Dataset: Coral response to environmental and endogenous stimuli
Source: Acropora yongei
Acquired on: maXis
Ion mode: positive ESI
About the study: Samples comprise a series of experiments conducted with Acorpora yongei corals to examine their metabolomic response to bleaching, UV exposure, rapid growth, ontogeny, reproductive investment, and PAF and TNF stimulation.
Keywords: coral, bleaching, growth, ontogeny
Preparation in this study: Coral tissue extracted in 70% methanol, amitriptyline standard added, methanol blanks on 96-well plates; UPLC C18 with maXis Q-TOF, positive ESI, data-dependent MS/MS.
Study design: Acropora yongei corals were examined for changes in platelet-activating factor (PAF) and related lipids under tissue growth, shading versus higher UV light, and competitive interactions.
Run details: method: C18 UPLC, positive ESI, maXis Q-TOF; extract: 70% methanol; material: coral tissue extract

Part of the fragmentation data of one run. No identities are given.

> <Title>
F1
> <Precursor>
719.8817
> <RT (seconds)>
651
106.964 13%
174.959 13%
175.966 14%
226.950 100%
243.937 24%
294.937 15%
310.927 20%
362.921 14%
378.920 23%
393.288 14%

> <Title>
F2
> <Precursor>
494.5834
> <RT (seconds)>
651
135.005 92%
158.961 86%
203.061 76%
217.802 86%
221.096 95%
224.020 76%
233.148 71%
317.211 78%
332.236 100%
381.809 95%

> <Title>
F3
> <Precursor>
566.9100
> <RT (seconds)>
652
158.964 41%
226.861 7%
226.951 100%
273.108 6%
298.912 8%
362.918 13%
366.900 6%
413.261 6%
418.285 7%
497.297 6%

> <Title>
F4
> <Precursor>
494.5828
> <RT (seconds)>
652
90.972 60%
121.096 55%
156.942 61%
158.962 100%
221.080 60%
221.107 69%
238.097 59%
238.119 60%
286.115 55%
491.451 55%

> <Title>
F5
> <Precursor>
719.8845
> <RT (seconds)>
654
158.965 31%
226.949 100%
243.940 36%
270.977 19%
312.970 27%
336.938 28%
379.909 31%
393.295 36%
608.716 20%
716.946 20%

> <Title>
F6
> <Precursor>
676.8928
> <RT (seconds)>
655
200.950 71%
226.948 38%
252.968 20%
294.945 19%
295.947 18%
336.926 100%
404.916 93%
469.934 18%
472.902 34%
540.884 28%

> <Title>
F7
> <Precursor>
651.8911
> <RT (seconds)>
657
158.964 32%
193.113 19%
216.911 17%
226.951 100%
307.152 18%
310.918 17%
311.929 25%
327.020 21%
355.135 18%
379.919 18%

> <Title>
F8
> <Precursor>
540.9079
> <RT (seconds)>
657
123.036 15%
128.040 13%
129.982 14%
132.989 14%
150.137 14%
173.088 13%
200.953 100%
265.964 26%
337.138 17%
502.501 14%

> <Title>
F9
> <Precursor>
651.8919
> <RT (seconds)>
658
158.962 23%
160.965 14%
175.954 17%
216.934 15%
226.953 100%
230.936 14%
242.920 22%
243.944 23%
311.935 13%
312.958 15%

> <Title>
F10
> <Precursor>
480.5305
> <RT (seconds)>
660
200.951 81%
210.886 100%
211.132 81%
217.122 75%
228.183 88%
253.145 91%
259.088 91%
267.126 78%
301.154 84%
337.229 85%

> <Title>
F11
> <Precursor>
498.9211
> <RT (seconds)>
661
90.978 11%
150.132 9%
158.963 100%
177.975 11%
226.951 88%
283.117 10%
298.920 10%
362.253 11%
496.580 17%
497.311 10%

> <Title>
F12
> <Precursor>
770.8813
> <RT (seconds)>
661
125.020 13%
158.964 11%
226.953 100%
265.959 18%
294.939 35%
362.926 45%
430.914 35%
498.892 15%
536.861 11%
660.803 11%

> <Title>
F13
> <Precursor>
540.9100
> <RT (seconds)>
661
135.002 24%
173.079 14%
200.952 100%
226.949 28%
250.873 13%
263.133 12%
309.135 13%
503.494 12%
514.779 19%
539.335 12%

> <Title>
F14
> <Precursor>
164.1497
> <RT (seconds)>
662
84.025 4%
120.081 15%
121.085 8%
134.096 40%
135.104 100%
136.108 8%
137.110 5%
148.114 7%
149.119 14%

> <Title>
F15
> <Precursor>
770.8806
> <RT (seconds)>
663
158.966 29%
177.087 13%
226.952 100%
294.940 34%
326.023 12%
362.927 66%
378.233 16%
420.895 12%
430.912 45%
565.467 13%

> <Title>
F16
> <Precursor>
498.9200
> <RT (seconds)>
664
158.963 100%
182.905 7%
226.951 49%
227.961 8%
291.126 7%
294.934 21%
298.913 9%
366.120 8%
393.285 8%
457.353 7%

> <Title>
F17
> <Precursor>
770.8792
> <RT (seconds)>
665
158.961 14%
174.943 7%
226.950 100%
227.955 10%
294.934 26%
362.925 36%
401.926 11%
430.908 15%
498.893 8%
767.703 11%

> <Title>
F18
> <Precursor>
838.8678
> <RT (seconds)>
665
158.964 11%
173.076 11%
216.920 12%
226.951 32%
362.885 14%
362.929 47%
430.913 100%
431.909 12%
498.901 22%
566.877 17%

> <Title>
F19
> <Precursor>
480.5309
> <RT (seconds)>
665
140.956 37%
194.087 33%
200.956 33%
216.930 34%
255.286 32%
256.269 100%
284.303 33%
321.100 33%
345.167 36%
464.514 45%

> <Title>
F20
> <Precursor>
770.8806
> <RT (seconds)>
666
221.157 10%
226.951 100%
227.952 9%
294.942 19%
311.929 9%
362.924 38%
430.699 9%
430.916 35%
431.917 11%
498.897 14%

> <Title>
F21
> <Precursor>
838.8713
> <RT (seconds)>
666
226.949 100%
227.955 15%
294.937 40%
333.950 13%
362.922 78%
420.885 13%
430.911 65%
498.898 34%
499.909 12%
566.870 17%

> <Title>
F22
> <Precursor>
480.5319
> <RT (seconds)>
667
158.151 75%
174.122 68%
184.883 78%
195.106 64%
216.922 76%
226.260 68%
228.231 76%
256.265 100%
265.135 68%
268.023 75%

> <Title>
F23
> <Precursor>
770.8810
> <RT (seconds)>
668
158.963 29%
226.952 100%
286.969 13%
294.939 39%
362.926 65%
379.911 14%
430.917 56%
498.900 13%
692.999 12%
759.902 13%

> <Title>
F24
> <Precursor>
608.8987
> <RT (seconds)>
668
135.001 19%
198.967 13%
199.872 10%
200.952 100%
226.956 15%
242.934 14%
298.924 10%
336.933 17%
607.248 10%
607.364 10%

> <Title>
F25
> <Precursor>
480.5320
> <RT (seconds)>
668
103.015 66%
228.225 74%
254.285 100%
256.261 96%
257.263 62%
258.281 76%
278.974 64%
308.133 66%
327.346 78%
368.207 78%

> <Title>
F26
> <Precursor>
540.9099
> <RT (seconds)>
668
134.996 10%
158.964 10%
200.952 100%
226.951 15%
270.973 14%
285.285 11%
325.086 10%
336.937 18%
502.500 13%
538.587 10%

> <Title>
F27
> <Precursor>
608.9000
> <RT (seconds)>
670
158.963 27%
200.952 100%
201.959 14%
255.929 13%
268.960 12%
294.948 15%
336.927 36%
371.163 11%
505.215 12%
547.383 15%

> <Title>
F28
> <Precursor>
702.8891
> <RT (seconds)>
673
132.988 8%
218.925 8%
226.951 100%
227.956 17%
294.356 7%
294.936 23%
362.930 31%
430.911 13%
462.866 7%
518.545 7%

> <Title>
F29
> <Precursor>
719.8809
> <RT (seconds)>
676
158.965 28%
226.953 100%
243.940 23%
294.936 14%
311.935 21%
379.919 18%
429.838 15%
521.783 14%
550.811 15%
624.786 16%

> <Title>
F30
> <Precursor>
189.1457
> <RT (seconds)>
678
89.940 11%
117.062 11%
121.088 13%
134.095 100%
135.098 11%
148.115 12%
149.119 36%
159.102 13%
173.103 17%
174.115 18%

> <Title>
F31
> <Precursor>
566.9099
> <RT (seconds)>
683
90.973 11%
158.965 54%
161.017 6%
226.954 100%
227.956 10%
294.939 7%
301.215 6%
352.897 8%
362.929 6%
546.895 7%

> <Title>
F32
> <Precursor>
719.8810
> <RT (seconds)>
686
158.966 27%
200.956 23%
226.953 100%
242.946 19%
243.942 43%
294.945 32%
310.944 21%
315.256 20%
379.915 32%
446.900 47%

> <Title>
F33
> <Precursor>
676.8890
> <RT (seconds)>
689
135.011 23%
158.962 30%
200.953 100%
226.954 35%
265.962 15%
268.941 20%
336.928 48%
404.919 16%
514.924 16%
660.257 16%

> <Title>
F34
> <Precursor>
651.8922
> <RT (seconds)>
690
158.966 22%
174.951 15%
226.953 100%
227.954 24%
243.944 33%
243.990 18%
283.128 16%
311.928 28%
649.415 18%
649.455 16%

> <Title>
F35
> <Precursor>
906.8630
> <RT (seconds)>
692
158.965 69%
226.953 89%
294.940 24%
310.908 16%
362.922 73%
430.913 100%
498.896 58%
566.881 33%
567.876 18%
634.872 29%

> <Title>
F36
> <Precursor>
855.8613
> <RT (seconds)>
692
158.963 29%
226.953 100%
310.923 28%
311.921 30%
362.933 38%
430.918 38%
447.895 26%
514.890 28%
515.910 29%
540.886 24%

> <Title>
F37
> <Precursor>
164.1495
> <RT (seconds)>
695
93.068 5%
103.051 10%
120.079 16%
121.086 6%
134.096 70%
135.104 100%
136.107 20%
146.100 5%
148.111 20%
149.119 26%

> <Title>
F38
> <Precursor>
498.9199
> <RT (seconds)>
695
90.975 12%
129.988 9%
137.115 10%
150.127 10%
158.964 100%
190.921 11%
226.951 51%
294.935 9%
371.168 9%
435.253 9%

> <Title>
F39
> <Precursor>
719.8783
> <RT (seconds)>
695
158.968 46%
226.951 100%
243.018 19%
243.947 31%
294.942 33%
336.931 31%
392.130 22%
446.901 26%
447.924 25%
666.835 21%

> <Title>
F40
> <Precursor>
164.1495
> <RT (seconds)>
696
91.052 5%
107.071 8%
120.080 20%
122.084 5%
134.097 80%
135.104 100%
136.109 24%
148.111 27%
149.120 41%
150.121 8%

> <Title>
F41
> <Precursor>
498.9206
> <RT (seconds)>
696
158.965 100%
159.968 8%
184.887 11%
226.950 31%
227.952 8%
241.058 8%
280.079 8%
296.013 8%
365.093 7%
457.226 7%

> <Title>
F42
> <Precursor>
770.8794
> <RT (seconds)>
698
158.960 12%
226.953 100%
227.966 9%
294.939 52%
299.082 8%
362.926 76%
371.874 8%
430.916 44%
447.907 8%
728.828 8%

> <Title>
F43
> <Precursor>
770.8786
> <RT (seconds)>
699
158.963 9%
226.951 100%
294.809 6%
294.939 13%
360.839 6%
362.929 28%
429.834 7%
430.910 14%
431.910 9%
567.912 6%

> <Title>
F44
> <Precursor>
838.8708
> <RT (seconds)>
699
158.966 16%
226.951 100%
358.205 16%
362.927 73%
430.913 88%
432.976 15%
498.903 26%
566.881 21%
686.850 15%
702.391 16%

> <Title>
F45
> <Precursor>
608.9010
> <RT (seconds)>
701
200.954 100%
268.939 16%
294.943 19%
297.189 18%
336.924 58%
403.246 15%
404.922 47%
416.026 16%
430.933 17%
472.906 28%

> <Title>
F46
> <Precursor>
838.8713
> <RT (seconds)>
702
158.965 29%
226.953 100%
294.939 15%
362.928 70%
363.936 16%
430.914 53%
431.917 20%
432.923 14%
498.898 34%
566.897 20%

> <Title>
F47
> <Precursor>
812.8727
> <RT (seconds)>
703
158.960 30%
200.955 39%
226.953 53%
265.959 24%
336.929 100%
404.918 88%
425.888 22%
469.907 23%
472.906 46%
671.598 26%

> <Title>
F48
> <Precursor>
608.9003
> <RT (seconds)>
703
135.000 15%
158.969 15%
200.954 73%
265.965 32%
269.956 16%
270.980 16%
336.928 100%
355.079 17%
404.919 35%
466.267 15%

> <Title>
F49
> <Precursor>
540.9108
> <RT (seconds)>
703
132.969 12%
134.999 11%
140.148 13%
158.963 11%
200.952 100%
204.039 11%
226.974 12%
251.139 12%
252.969 12%
339.147 14%

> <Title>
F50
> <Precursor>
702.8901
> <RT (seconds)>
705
158.965 20%
184.075 5%
226.952 100%
228.961 7%
294.942 17%
362.928 28%
394.885 5%
430.909 17%
432.908 9%
434.900 5%

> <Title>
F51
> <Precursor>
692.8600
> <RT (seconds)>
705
150.069 20%
200.956 38%
216.923 34%
218.920 43%
226.950 100%
287.049 23%
294.938 21%
336.933 24%
362.920 21%
420.881 36%

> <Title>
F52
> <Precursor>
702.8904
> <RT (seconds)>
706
109.099 6%
158.967 16%
226.950 100%
227.953 8%
294.942 22%
362.926 12%
363.935 10%
420.894 6%
430.912 11%
431.919 6%

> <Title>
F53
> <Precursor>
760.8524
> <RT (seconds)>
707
216.922 33%
226.952 100%
294.939 29%
362.931 30%
405.918 24%
420.886 55%
422.882 46%
430.918 31%
488.870 31%
557.871 24%

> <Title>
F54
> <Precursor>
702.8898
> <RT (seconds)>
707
158.965 18%
159.964 6%
226.951 100%
227.954 18%
294.939 20%
346.189 6%
362.927 35%
367.281 6%
430.917 15%
498.911 6%

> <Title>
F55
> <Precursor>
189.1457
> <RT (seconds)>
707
115.050 13%
134.095 100%
135.103 24%
146.097 12%
148.111 14%
149.119 81%
160.097 13%
162.116 15%
173.102 16%
174.129 14%

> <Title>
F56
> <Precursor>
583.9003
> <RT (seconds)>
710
158.965 41%
174.956 21%
226.951 100%
242.921 17%
243.940 36%
311.931 17%
326.918 19%
514.888 18%
518.262 17%
551.321 18%

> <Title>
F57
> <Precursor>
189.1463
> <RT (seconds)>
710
134.097 100%
135.100 27%
148.113 30%
149.121 88%
158.089 18%
159.090 17%
172.114 21%
173.103 30%
174.121 46%
187.131 17%

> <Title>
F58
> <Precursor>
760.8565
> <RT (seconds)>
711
129.986 23%
158.960 28%
159.966 22%
200.948 26%
217.926 23%
226.951 100%
353.895 29%
420.884 41%
421.901 24%
430.919 27%

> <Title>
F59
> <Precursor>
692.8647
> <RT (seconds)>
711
158.966 20%
200.951 62%
205.083 19%
216.926 45%
218.915 18%
226.953 100%
294.938 28%
352.895 38%
362.928 24%
405.944 18%

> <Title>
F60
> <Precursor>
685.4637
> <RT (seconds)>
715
158.962 100%
161.025 48%
210.894 41%
226.949 54%
276.960 47%
344.873 44%
378.922 39%
395.911 45%
421.900 49%
466.231 40%

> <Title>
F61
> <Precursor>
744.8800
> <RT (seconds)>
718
117.094 24%
200.949 28%
226.948 53%
336.929 62%
362.929 27%
401.927 25%
404.912 63%
472.907 100%
473.928 39%
608.859 27%

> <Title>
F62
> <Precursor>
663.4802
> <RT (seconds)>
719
226.950 31%
439.204 32%
495.266 91%
496.268 50%
497.268 34%
551.328 78%
552.331 63%
553.340 29%
607.389 100%
608.400 74%

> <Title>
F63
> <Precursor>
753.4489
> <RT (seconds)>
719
158.965 21%
226.949 12%
329.244 11%
540.900 22%
685.440 100%
686.442 35%
687.430 15%
709.384 58%
710.388 25%
711.452 12%

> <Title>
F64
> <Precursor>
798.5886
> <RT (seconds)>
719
136.112 100%
137.114 35%
148.942 10%
191.069 12%
226.949 13%
378.900 10%
407.241 10%
685.435 17%
686.438 17%
757.858 10%

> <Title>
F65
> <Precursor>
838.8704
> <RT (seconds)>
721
173.077 100%
174.081 22%
226.952 80%
294.938 44%
362.927 68%
363.924 11%
430.916 72%
431.916 12%
498.903 22%
634.874 10%

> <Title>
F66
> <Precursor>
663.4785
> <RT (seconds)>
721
200.950 26%
226.951 64%
377.050 19%
495.265 69%
496.270 21%
551.327 73%
551.430 18%
552.330 50%
607.395 100%
608.388 33%

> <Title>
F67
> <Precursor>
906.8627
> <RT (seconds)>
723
158.960 24%
226.950 97%
294.940 18%
362.925 90%
430.913 100%
498.901 75%
566.882 47%
572.860 34%
634.883 31%
702.858 28%

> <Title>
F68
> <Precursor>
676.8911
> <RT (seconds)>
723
132.964 11%
200.951 100%
226.950 26%
270.976 17%
294.931 11%
306.207 12%
336.927 24%
405.924 16%
430.912 12%
447.918 11%

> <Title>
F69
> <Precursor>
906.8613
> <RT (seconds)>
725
158.962 18%
226.953 67%
294.937 35%
362.656 13%
362.927 53%
430.915 100%
431.913 22%
498.899 44%
566.889 29%
634.884 17%

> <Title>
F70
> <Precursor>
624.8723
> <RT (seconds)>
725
151.133 14%
163.090 13%
195.972 12%
200.953 40%
218.916 14%
226.953 100%
295.093 13%
336.922 15%
338.960 24%
559.511 14%

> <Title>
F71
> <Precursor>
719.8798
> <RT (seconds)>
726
69.921 16%
174.955 17%
226.952 100%
235.128 16%
243.947 20%
294.933 20%
309.345 20%
310.925 19%
447.913 18%
472.893 18%

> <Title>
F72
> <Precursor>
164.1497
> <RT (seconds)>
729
94.071 5%
106.066 5%
120.080 15%
121.085 11%
134.096 77%
135.103 100%
136.108 13%
148.112 19%
149.118 15%
150.122 9%

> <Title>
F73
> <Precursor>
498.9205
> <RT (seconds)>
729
90.978 19%
158.921 6%
158.964 100%
176.975 7%
216.921 7%
217.037 6%
226.951 68%
227.958 7%
232.915 7%
494.566 7%

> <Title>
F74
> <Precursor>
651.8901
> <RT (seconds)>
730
158.968 42%
176.942 18%
200.950 18%
224.932 20%
226.952 100%
243.939 30%
267.077 18%
270.978 20%
294.936 19%
404.933 19%

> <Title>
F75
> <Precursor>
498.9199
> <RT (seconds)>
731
90.974 12%
158.964 100%
159.966 7%
160.967 6%
176.973 8%
226.950 53%
269.153 6%
291.157 7%
294.938 7%
496.827 7%

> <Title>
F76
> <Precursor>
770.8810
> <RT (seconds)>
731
158.961 11%
226.950 100%
226.988 7%
294.941 37%
362.927 38%
430.913 31%
431.921 10%
431.957 8%
498.898 10%
713.686 7%

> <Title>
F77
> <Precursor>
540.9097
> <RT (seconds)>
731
129.983 13%
180.098 14%
200.951 100%
226.952 13%
253.145 16%
271.269 13%
282.281 14%
303.219 17%
538.347 14%
539.349 18%

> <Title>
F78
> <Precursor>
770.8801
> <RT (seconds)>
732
158.964 11%
159.971 6%
226.951 100%
294.936 33%
362.926 58%
363.931 11%
430.911 29%
431.915 7%
502.899 6%
712.643 6%

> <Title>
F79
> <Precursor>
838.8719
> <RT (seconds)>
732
158.964 26%
226.950 100%
294.937 19%
310.918 12%
362.927 92%
430.909 83%
431.922 18%
498.902 26%
566.884 27%
690.153 11%

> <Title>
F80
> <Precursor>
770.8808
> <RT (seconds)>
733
158.963 21%
226.950 100%
227.952 9%
294.941 36%
362.925 43%
428.886 8%
430.910 51%
488.862 8%
498.891 12%
573.846 9%

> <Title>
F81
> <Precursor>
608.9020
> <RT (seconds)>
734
131.003 10%
158.961 25%
200.952 100%
202.946 10%
226.949 14%
249.100 11%
265.956 11%
270.977 15%
294.933 15%
336.920 21%

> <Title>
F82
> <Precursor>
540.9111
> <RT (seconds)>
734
135.002 29%
158.960 19%
200.951 100%
202.955 19%
226.959 17%
282.285 16%
283.279 44%
300.316 21%
352.851 18%
538.550 20%

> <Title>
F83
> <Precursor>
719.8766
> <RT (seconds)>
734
200.952 18%
226.952 100%
243.942 17%
294.932 28%
310.924 41%
311.937 22%
379.919 30%
430.914 27%
446.899 21%
717.561 22%

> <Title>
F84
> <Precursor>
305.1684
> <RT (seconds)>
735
91.051 76%
167.003 66%
173.993 68%
246.200 100%
256.262 42%
279.244 77%

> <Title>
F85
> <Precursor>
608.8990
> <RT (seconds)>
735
158.963 17%
200.949 100%
202.994 10%
226.951 30%
243.938 13%
251.200 11%
268.963 11%
277.896 12%
379.908 10%
407.285 11%

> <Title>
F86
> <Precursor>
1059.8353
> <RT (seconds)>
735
226.949 100%
398.854 17%
430.900 35%
447.898 21%
651.911 19%
660.901 18%
770.843 22%
808.266 18%
891.771 19%
932.076 17%

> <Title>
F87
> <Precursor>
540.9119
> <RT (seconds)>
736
129.987 13%
135.003 14%
200.952 100%
201.958 16%
224.103 17%
226.955 25%
235.085 15%
252.161 12%
295.160 13%
374.930 15%

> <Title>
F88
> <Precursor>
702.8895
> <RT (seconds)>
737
158.963 25%
226.953 100%
227.956 9%
243.944 6%
294.940 25%
362.928 24%
430.914 10%

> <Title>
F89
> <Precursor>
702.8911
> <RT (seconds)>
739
158.962 16%
175.961 5%
226.951 100%
294.125 4%
294.936 13%
362.923 19%
363.931 7%
364.949 4%
430.917 9%

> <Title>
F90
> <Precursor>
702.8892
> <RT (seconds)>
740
158.964 25%
226.952 100%
227.951 15%
243.939 5%
294.938 20%
315.115 5%
362.924 9%
363.924 8%
430.917 12%
438.907 6%

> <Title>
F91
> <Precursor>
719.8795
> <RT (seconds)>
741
158.960 25%
200.947 31%
226.949 100%
243.931 30%
270.980 18%
310.925 24%
313.028 33%
362.925 24%
378.913 37%
379.911 27%

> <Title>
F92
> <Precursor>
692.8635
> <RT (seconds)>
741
159.968 14%
200.950 26%
216.923 30%
226.949 100%
294.936 17%
352.889 22%
379.009 13%
404.924 15%
570.877 17%
622.418 14%

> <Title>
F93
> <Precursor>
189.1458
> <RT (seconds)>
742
62.048 12%
134.097 100%
135.100 22%
149.118 62%
149.151 11%
150.121 15%
160.107 14%
162.121 11%
173.112 11%
174.123 18%

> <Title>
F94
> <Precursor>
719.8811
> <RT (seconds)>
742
226.952 100%
242.924 25%
243.940 28%
294.945 25%
312.934 24%
315.060 22%
362.929 29%
378.914 28%
408.904 24%
532.881 20%

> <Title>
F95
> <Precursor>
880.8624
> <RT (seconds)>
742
217.106 22%
217.917 20%
226.951 100%
227.958 27%
404.915 30%
430.904 29%
472.908 24%
540.904 20%
608.885 27%
770.847 22%

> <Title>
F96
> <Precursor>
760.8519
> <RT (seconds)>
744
158.965 26%
200.954 26%
218.926 31%
226.951 100%
336.925 26%
352.901 28%
353.907 26%
362.927 48%
420.887 26%
608.879 22%

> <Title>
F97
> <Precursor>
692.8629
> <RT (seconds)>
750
200.949 35%
216.923 34%
218.919 29%
226.950 100%
227.947 16%
336.931 42%
352.887 28%
355.909 16%
404.912 19%
582.898 16%

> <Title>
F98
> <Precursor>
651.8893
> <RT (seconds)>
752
158.961 44%
200.955 44%
226.952 100%
242.924 28%
243.940 34%
294.927 18%
310.835 18%
310.931 21%
336.918 26%
649.439 26%

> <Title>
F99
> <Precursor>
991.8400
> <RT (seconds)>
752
226.953 100%
294.930 19%
352.906 17%
404.909 17%
430.923 16%
447.906 18%
498.110 16%
582.912 18%
582.958 15%
583.867 26%

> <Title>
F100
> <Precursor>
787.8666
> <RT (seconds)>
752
153.060 22%
158.962 52%
226.951 100%
266.966 21%
311.925 28%
362.930 27%
378.906 28%
379.907 21%
447.897 28%
720.652 20%
